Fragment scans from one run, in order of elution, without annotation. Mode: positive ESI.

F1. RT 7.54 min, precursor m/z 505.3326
505.334 100
477.338 11
463.322 2
478.339 2
464.327 1

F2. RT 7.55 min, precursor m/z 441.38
95.087 100
109.103 94
423.329 85
121.102 79
107.087 78
133.102 63
81.071 62
123.118 53
135.118 52
69.071 49
285.188 47
149.134 40
147.118 35
161.134 34
119.087 34
97.102 29
93.071 26
137.134 26

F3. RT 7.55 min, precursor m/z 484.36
229.161 100
215.145 38
233.156 37
175.113 30
230.164 26
247.172 24
133.102 17
161.098 17
119.087 17
121.102 16
243.177 15
231.177 15
107.087 15
109.102 13
465.341 12
125.061 12
115.077 12
234.159 11

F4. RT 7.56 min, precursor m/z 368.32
308.297 100
62.061 16
87.045 8
309.302 8
104.072 7
95.087 6
63.914 5
81.071 4
69.071 4
123.118 4
350.259 4
98.061 4
121.102 3
86.061 3
107.087 3
109.102 3
135.118 3
83.087 2

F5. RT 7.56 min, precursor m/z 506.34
506.337 100
477.338 20
478.341 13
95.086 3
81.071 2
107.087 2
125.097 2
67.055 2
97.102 2
55.055 2
121.103 1
83.087 1
109.102 1

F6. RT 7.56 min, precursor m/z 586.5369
60.057 100
450.410 50
93.071 33
194.167 24
81.071 24
107.087 19
586.537 18
69.071 16
196.182 14
135.118 13
330.293 13
212.177 11
72.057 10
95.087 10
451.413 6
79.055 5
84.057 5
170.130 5

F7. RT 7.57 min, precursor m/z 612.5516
60.057 100
476.425 65
93.071 29
194.167 29
81.071 27
612.551 22
107.087 21
330.293 20
69.071 19
196.182 18
135.118 14
212.177 12
72.057 9
95.087 8
63.976 7
477.426 7
84.057 5
79.055 5

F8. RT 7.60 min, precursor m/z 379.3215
81.070 100
95.086 97
121.102 89
69.071 77
93.070 74
67.055 72
83.086 67
97.102 53
107.086 51
135.117 51
109.102 47
79.055 40
55.055 37
57.071 25
133.101 24
119.086 22
97.065 21
91.055 20

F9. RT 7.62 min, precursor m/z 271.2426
135.117 100
107.086 99
271.242 94
123.117 76
109.102 75
215.180 63
95.086 58
81.071 56
93.070 56
147.117 54
159.117 54
173.133 50
201.164 49
149.133 48
121.102 46
161.133 45
119.086 45
187.148 43

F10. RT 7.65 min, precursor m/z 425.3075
186.105 100
69.071 69
95.086 39
109.102 37
81.071 36
83.086 27
121.102 26
213.128 24
107.086 24
171.081 19
135.117 19
123.117 17
97.066 14
57.071 14
133.102 14
149.133 13
227.107 13
93.071 12

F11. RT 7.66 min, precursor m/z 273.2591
95.086 100
81.071 82
109.102 81
149.133 73
107.086 57
163.149 56
123.118 46
121.102 43
273.259 40
135.117 38
93.071 33
69.071 33
177.165 23
161.133 23
67.055 22
175.149 21
83.086 20
217.196 20

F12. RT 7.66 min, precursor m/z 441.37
95.086 100
109.102 82
121.102 67
81.071 60
107.086 57
69.071 47
135.117 45
123.118 39
119.086 38
133.102 37
83.086 36
147.117 31
149.133 31
161.133 30
93.071 28
175.149 25
137.133 25
423.326 24

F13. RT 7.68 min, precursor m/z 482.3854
464.375 100
348.290 65
124.076 57
68.050 48
366.301 48
89.060 33
71.086 32
95.086 30
81.071 26
390.302 24
210.150 22
96.082 18
99.081 18
112.076 17
109.102 17
107.086 17
465.379 16
69.071 15

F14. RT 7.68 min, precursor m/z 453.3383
453.337 100
435.326 75
95.086 51
121.101 36
109.101 34
297.185 33
203.180 33
133.101 29
69.034 27
189.164 26
119.086 25
107.086 25
63.927 24
81.070 24
229.122 23
147.117 22
135.117 22
69.070 22

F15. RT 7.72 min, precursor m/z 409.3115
69.071 100
267.175 75
95.086 69
173.096 59
81.071 43
109.102 40
83.086 38
191.107 38
121.102 34
107.086 33
135.117 29
133.102 24
203.180 23
57.071 23
147.117 22
149.133 21
189.164 20
119.086 20

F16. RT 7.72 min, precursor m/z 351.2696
333.258 100
351.269 63
95.086 59
251.180 52
169.101 49
237.164 48
277.196 43
239.180 39
157.101 38
263.180 38
81.071 35
195.117 34
187.148 29
213.164 28
175.148 26
137.133 26
209.133 26
119.086 24

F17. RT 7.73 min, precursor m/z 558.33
391.261 100
409.272 85
558.328 43
392.265 42
410.275 33
539.314 24
540.317 18
171.042 7
363.266 7
95.086 3
81.032 3
323.273 3
393.269 3
364.270 2
185.133 2
81.070 2
187.148 2
107.086 2

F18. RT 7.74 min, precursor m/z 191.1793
191.179 100
121.101 64
95.086 60
135.117 52
107.086 32
109.101 29
69.070 22
93.070 16
149.132 13
83.086 11
97.101 10
81.070 9
123.117 6
55.055 5
136.120 3
79.055 3
57.071 3
122.104 3

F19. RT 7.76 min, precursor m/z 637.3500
304.098 100
509.295 58
507.281 38
305.105 32
208.145 28
491.248 26
276.067 21
63.923 17
493.264 17
271.074 15
245.048 15
533.270 15
165.091 14
262.087 13
553.284 13
489.234 13
573.311 12
505.263 11

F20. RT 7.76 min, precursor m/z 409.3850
95.086 100
109.102 90
81.071 59
121.102 53
149.133 52
107.086 49
69.071 48
135.117 45
123.118 43
83.086 34
163.149 32
161.133 31
137.133 30
147.118 30
203.180 29
133.102 27
189.164 26
191.180 24

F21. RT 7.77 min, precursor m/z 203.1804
203.180 100
147.117 65
133.102 63
119.086 44
95.086 35
161.133 34
105.071 29
109.102 27
107.086 20
81.071 15
121.102 13
69.071 12
175.149 11
93.071 7
55.055 7
123.118 6
135.117 5
91.055 5

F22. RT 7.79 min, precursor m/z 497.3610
229.159 100
497.365 80
95.086 67
81.070 51
215.142 51
109.102 42
397.271 36
175.112 36
131.049 33
107.086 33
233.153 32
57.071 32
119.086 31
133.102 29
121.102 29
89.060 29
465.333 28
69.071 27

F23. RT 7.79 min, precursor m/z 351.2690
333.259 100
351.270 90
95.086 81
81.071 57
251.180 50
237.165 49
169.102 49
119.086 48
277.197 47
69.071 46
187.149 42
109.102 41
157.102 40
263.180 40
239.180 40
107.086 38
105.071 35
195.118 35

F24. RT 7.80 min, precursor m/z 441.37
95.086 100
109.102 92
121.102 81
107.086 69
203.180 60
135.117 57
81.071 53
204.184 47
69.071 46
147.117 44
133.102 43
123.117 42
149.133 39
119.086 38
83.086 35
191.181 34
161.133 32
189.164 32

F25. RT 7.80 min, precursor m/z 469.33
451.322 100
215.144 98
95.086 75
109.102 59
173.097 57
81.071 53
69.071 52
121.102 50
213.128 48
119.086 46
175.112 42
107.086 41
133.102 36
83.086 32
145.102 31
147.117 31
233.154 31
187.149 30

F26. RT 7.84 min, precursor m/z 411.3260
191.106 100
173.096 87
69.070 53
175.111 32
83.086 16
81.070 13
95.086 13
109.101 11
393.314 11
57.071 10
215.143 9
107.086 8
213.127 8
123.117 6
149.132 6
135.117 6
55.055 5
187.111 5

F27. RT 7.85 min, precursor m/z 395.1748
98.098 100
311.120 54
182.156 17
69.071 7
81.071 5
95.087 5
57.071 4
312.123 4
83.087 3
109.102 3
145.102 3
395.178 3
159.119 2
99.101 2
147.118 2
97.102 2
107.087 2
96.082 2

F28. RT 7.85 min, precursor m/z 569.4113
125.097 100
97.102 87
143.108 39
55.055 12
69.071 6
107.087 4
89.061 3
81.071 3
95.086 2
98.106 1
126.101 1
83.087 1
57.071 1
121.103 1
97.066 1

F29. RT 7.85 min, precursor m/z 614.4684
125.097 100
97.102 85
143.108 55
55.055 10
69.071 7
89.061 6
107.087 6
81.071 6
317.210 5
126.101 5
126.067 3
95.087 2
83.087 2
144.111 2
71.087 2
93.071 1
109.102 1
114.067 1

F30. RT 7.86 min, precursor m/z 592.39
307.189 100
165.089 54
308.193 24
449.289 24
450.292 11
64.088 7
166.092 5
97.102 4
81.071 3
125.097 3
95.086 2
183.099 2
121.102 2
93.071 1
109.102 1
107.086 1

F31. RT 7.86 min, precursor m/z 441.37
95.086 100
109.102 97
121.102 70
107.086 63
81.071 62
69.071 62
135.118 60
149.133 51
133.102 45
147.118 44
83.086 44
57.071 43
123.117 38
203.180 37
97.102 37
119.086 36
189.165 33
161.133 32

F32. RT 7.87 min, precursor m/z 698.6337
60.046 100
262.255 60
95.087 37
280.266 35
81.071 34
67.056 22
83.087 20
109.102 20
69.071 17
97.103 16
119.087 15
133.103 14
57.071 13
93.071 13
298.277 12
121.103 11
79.055 11
71.087 11

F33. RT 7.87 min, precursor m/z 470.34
95.087 100
121.103 85
107.087 84
159.119 79
133.103 77
119.087 72
109.103 70
81.071 67
69.071 66
145.103 65
173.134 64
171.118 59
379.304 50
93.071 43
185.134 41
147.118 40
63.895 40
135.118 39

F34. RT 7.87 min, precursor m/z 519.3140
491.318 100
519.312 90
492.321 19
95.089 2
109.105 2
125.100 2
97.105 2
81.073 2
227.133 2
135.121 1
189.117 1
107.089 1
125.092 1
461.272 1
97.099 1
121.105 1
81.068 1
203.185 1

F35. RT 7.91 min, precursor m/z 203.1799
203.180 100
133.102 61
147.117 60
119.086 41
161.133 32
95.086 32
109.102 28
105.070 26
107.086 21
121.102 14
81.071 12
175.149 10
69.071 10
93.071 7
55.055 6
91.055 6
83.086 5
123.117 5

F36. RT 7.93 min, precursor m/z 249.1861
203.180 100
133.102 25
147.117 21
95.086 17
119.086 15
109.102 12
107.086 10
161.133 9
121.102 9
55.055 8
167.107 8
204.183 7
153.092 7
63.956 7
135.117 6
202.168 6
83.086 6
81.071 6

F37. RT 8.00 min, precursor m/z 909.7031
437.344 100
438.348 15
419.334 13
455.355 8
135.081 5
299.203 5
327.270 4
63.925 4
95.086 4
205.160 3
273.223 3
109.102 3
217.124 3
409.349 2
233.156 2
235.133 2
81.071 2
281.191 2

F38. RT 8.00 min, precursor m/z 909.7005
437.343 100
438.346 41
419.332 12
455.355 8
135.081 7
299.201 5
420.337 5
95.086 4
64.047 4
64.051 4
327.269 4
456.356 3
81.071 3
109.102 3
477.335 3
205.159 3
395.295 3
409.349 2

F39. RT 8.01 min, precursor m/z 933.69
478.339 100
477.336 84
479.343 24

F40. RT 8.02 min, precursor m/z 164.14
113.965 100
72.938 27
131.975 21
90.949 10
107.087 5
122.072 4
64.081 3
135.105 3
115.944 3
99.949 3
133.954 3
54.035 2
154.991 2
81.046 2
93.071 2
89.941 2
71.931 2
149.121 2

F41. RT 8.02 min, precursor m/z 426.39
109.102 100
95.087 86
121.102 61
107.087 59
81.071 51
135.118 43
149.134 42
123.118 40
69.071 37
147.118 30
163.149 28
133.102 27
119.087 27
161.134 27
93.071 24
83.087 23
175.149 18
189.165 15

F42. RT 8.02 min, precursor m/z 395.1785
98.098 100
311.120 51
182.156 18
69.071 5
81.071 5
95.087 5
57.071 4
109.102 3
159.118 3
312.123 3
99.101 3
107.087 3
121.102 3
147.118 3
83.087 3
96.082 2
145.102 2
395.177 2

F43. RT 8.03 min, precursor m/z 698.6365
60.046 100
262.255 57
81.071 34
95.087 33
280.266 32
109.102 21
67.055 20
69.071 18
83.087 16
57.071 15
97.102 15
119.087 15
93.071 14
121.102 14
298.277 11
107.087 11
71.087 11
105.071 10

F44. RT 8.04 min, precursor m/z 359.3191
57.071 100
71.087 81
95.087 52
85.102 51
81.071 33
109.102 22
69.071 21
83.087 19
67.056 18
97.102 17
55.055 10
123.118 10
111.118 8
137.134 7
341.308 6
57.035 6
107.087 3
105.071 3

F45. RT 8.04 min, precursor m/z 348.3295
86.098 100
112.077 62
348.329 32
69.071 24
84.082 12
154.124 10
168.140 8
95.087 7
182.156 7
81.071 7
196.171 5
83.087 5
55.055 5
210.187 4
109.103 4
97.103 4
67.055 3
140.108 2

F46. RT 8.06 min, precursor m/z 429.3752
95.086 100
69.071 76
81.071 63
165.092 59
311.296 58
109.102 57
57.071 54
175.112 50
83.086 49
71.086 49
147.117 43
133.102 39
107.086 39
97.102 39
123.117 36
85.102 31
135.117 30
119.086 28

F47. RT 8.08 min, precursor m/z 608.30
547.272 100
548.276 77
608.297 41
461.234 23
460.226 15
462.239 10
549.279 7
459.217 4
474.240 4
473.236 4
109.102 4
447.215 4
575.266 4
433.240 3
576.271 3
487.253 3
505.217 3
488.258 3

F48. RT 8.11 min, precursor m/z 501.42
217.160 100
218.163 27
437.343 11
438.347 8
189.164 7
95.086 7
219.176 5
133.102 4
455.356 4
109.102 4
456.358 3
277.181 3
119.086 3
107.086 3
81.071 3
147.117 3
121.102 2
123.081 2

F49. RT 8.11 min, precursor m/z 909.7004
217.160 100
437.343 20
455.354 10
218.163 6
219.175 5
189.164 5
64.039 4
477.336 4
478.340 4
95.086 3
419.331 3
373.276 3
438.347 3
119.086 3
133.102 3
109.102 2
205.160 2
909.691 2

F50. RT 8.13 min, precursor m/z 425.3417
107.086 100
109.102 90
121.102 71
95.086 69
231.211 69
149.133 66
153.091 58
175.148 37
161.133 35
229.196 32
125.096 31
135.117 30
81.071 28
123.117 27
147.117 24
133.102 23
69.071 22
93.071 22

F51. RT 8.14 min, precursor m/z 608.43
177.056 100
145.030 36
178.059 15
146.033 5
117.035 3
548.276 1
149.061 1
89.039 1
95.087 1

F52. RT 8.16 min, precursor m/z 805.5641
477.336 100
805.563 71
478.340 15
351.216 10
64.086 4
333.204 2
95.086 2
81.070 1

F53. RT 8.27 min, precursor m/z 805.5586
477.334 100
805.559 91
351.214 25
478.338 16
413.267 6
414.269 6
301.141 5
333.204 4
302.145 3
95.086 3
189.016 3
81.070 2
107.086 1
787.544 1
121.102 1
408.208 1
352.221 1
171.006 1

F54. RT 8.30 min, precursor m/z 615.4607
615.451 100
335.222 17
89.061 7
81.071 4
95.087 3
235.133 3
69.071 2
109.103 2
67.055 2
133.087 2
123.118 2
107.087 2
319.229 2
333.207 2
121.102 2
336.225 2
93.071 1
135.118 1

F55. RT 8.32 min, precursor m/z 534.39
177.055 100
145.029 43
178.058 16
146.032 6
117.034 4
149.060 1
89.039 1

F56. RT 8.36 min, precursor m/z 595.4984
95.087 100
81.071 89
67.056 55
109.102 48
311.297 38
93.071 38
135.118 35
121.103 32
69.071 30
107.087 28
123.118 25
312.301 24
55.055 23
83.087 22
133.102 19
57.071 18
279.234 17
71.087 16

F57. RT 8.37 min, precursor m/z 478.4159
311.296 100
312.300 13
89.061 4
95.086 4
71.086 3
57.071 3
109.102 3
81.070 3
257.153 2
67.055 2
107.086 2
93.071 2
85.102 1
69.070 1
83.086 1
123.117 1

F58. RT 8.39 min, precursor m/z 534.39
177.055 100
145.029 41
178.059 16
81.071 5
146.032 5
117.034 4
95.087 3
109.102 2
107.086 2
69.071 2
123.117 2
93.071 2
57.071 1
135.117 1
121.102 1

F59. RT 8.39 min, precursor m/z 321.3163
69.071 100
83.086 86
97.102 72
95.086 71
81.071 62
109.102 46
55.055 36
57.071 34
67.055 33
111.117 27
121.102 26
135.117 25
71.086 24
123.117 20
93.071 15
107.086 14
149.133 13
85.102 12

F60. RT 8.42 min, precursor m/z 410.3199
151.076 100
81.071 41
191.107 29
95.086 27
189.092 26
109.102 22
203.107 21
69.071 21
121.102 16
150.068 15
107.086 14
93.071 12
135.117 11
123.117 10
83.086 8
149.133 7
152.083 7
165.092 7

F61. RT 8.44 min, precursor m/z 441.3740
95.086 100
109.102 80
81.071 71
121.102 63
63.886 58
107.086 56
135.117 45
133.102 43
69.071 42
441.369 40
147.117 34
123.117 34
119.087 33
177.165 30
149.133 27
83.086 27
161.133 25
159.118 24

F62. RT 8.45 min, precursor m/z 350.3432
350.343 100
86.097 69
112.076 52
69.071 19
154.123 8
168.139 6
182.154 5
84.082 5
196.170 4
97.102 3
83.086 3
95.086 3
81.070 2
57.071 2
210.185 2
71.086 2
135.117 2
140.108 2

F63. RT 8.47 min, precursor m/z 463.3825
139.077 100
57.071 51
71.087 44
127.077 37
85.102 28
69.071 27
95.087 25
83.087 25
81.071 19
97.102 19
125.061 18
109.102 17
177.093 16
123.082 14
417.376 12
111.118 12
109.066 11
55.055 10

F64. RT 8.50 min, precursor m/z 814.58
535.272 100
536.276 48
534.265 24
461.235 8
507.280 8
462.239 6
447.218 6
95.086 4
81.071 4
537.281 4
508.282 4
435.256 3
109.102 3
121.102 3
107.086 2
448.220 2
69.071 2
93.071 2

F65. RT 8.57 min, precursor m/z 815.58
536.278 100
535.273 70
537.281 25
534.267 12
508.285 9
462.242 9
81.071 8
95.087 6
109.102 5
461.237 5
448.224 5
507.287 4
121.102 4
107.087 4
463.243 3
149.134 3
93.071 3
69.071 3

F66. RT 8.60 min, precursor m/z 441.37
95.086 100
109.102 89
121.102 77
81.071 59
69.071 49
107.086 47
97.102 45
123.117 41
135.117 36
83.086 35
137.133 32
96.090 31
119.086 29
147.118 28
149.133 25
93.071 25
159.117 24
55.055 24

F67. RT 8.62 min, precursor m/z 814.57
535.271 100
536.275 50
534.264 23
507.278 9
461.235 9
462.238 6
447.219 5
537.277 4
508.280 4
435.256 3
448.223 2
463.246 1
489.268 1
506.232 1
434.249 1

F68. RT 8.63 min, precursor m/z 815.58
536.274 100
535.270 68
537.277 29
534.263 12
508.280 10
462.238 9
461.234 5
448.221 4
507.284 4
463.239 4
81.070 4
95.086 3
447.217 3
436.259 3
109.101 2
509.283 2
89.060 2
435.255 2

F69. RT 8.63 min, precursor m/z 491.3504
491.350 100
95.086 1
109.101 1
81.070 1
121.101 1
67.055 1

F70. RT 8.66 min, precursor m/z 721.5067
276.135 100
133.027 77
721.505 37
468.361 8
703.495 8
277.138 6
120.019 3
109.102 3
95.087 3
217.121 3
81.071 3
107.086 2
69.071 2
119.086 1
204.114 1
123.118 1
236.150 1
147.118 1

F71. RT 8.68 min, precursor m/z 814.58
535.273 100
536.277 47
534.266 24
507.281 9
461.237 8
462.241 6
447.220 5
508.283 5
537.280 4
435.256 3
448.223 2
489.268 2
506.231 1
463.238 1
517.263 1
434.253 1
519.243 1
490.274 1

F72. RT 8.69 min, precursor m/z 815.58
536.276 100
535.272 71
537.280 29
534.266 13
462.239 9
508.283 9
448.222 4
461.236 4
507.288 4
463.241 3
81.071 3
447.220 3
95.087 3
436.259 3
435.256 3
509.286 2
538.283 2
69.071 1

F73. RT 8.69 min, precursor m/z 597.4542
81.071 100
95.086 96
89.061 87
597.454 83
67.055 49
109.102 48
69.071 47
135.117 40
121.102 39
83.087 38
97.102 37
57.071 36
107.086 32
93.071 29
123.118 25
279.233 24
71.086 23
55.055 23

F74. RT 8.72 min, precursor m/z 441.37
95.086 100
109.101 94
121.101 58
107.086 48
123.117 47
135.117 42
81.070 42
83.086 40
69.070 39
97.102 39
93.070 28
119.086 27
133.101 27
55.055 26
137.133 25
147.117 24
159.117 23
149.132 22

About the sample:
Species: Euphorbiaceae
Instrument: Q-Exactive Plus
Preparation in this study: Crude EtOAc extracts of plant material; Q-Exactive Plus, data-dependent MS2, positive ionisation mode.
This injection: setting: New Caledonia; material: plant crude extract; extract: ethyl acetate; method: Q-Exactive Plus, ddMS2, positive mode
Study: New Caledonian Euphorbiaceae part1
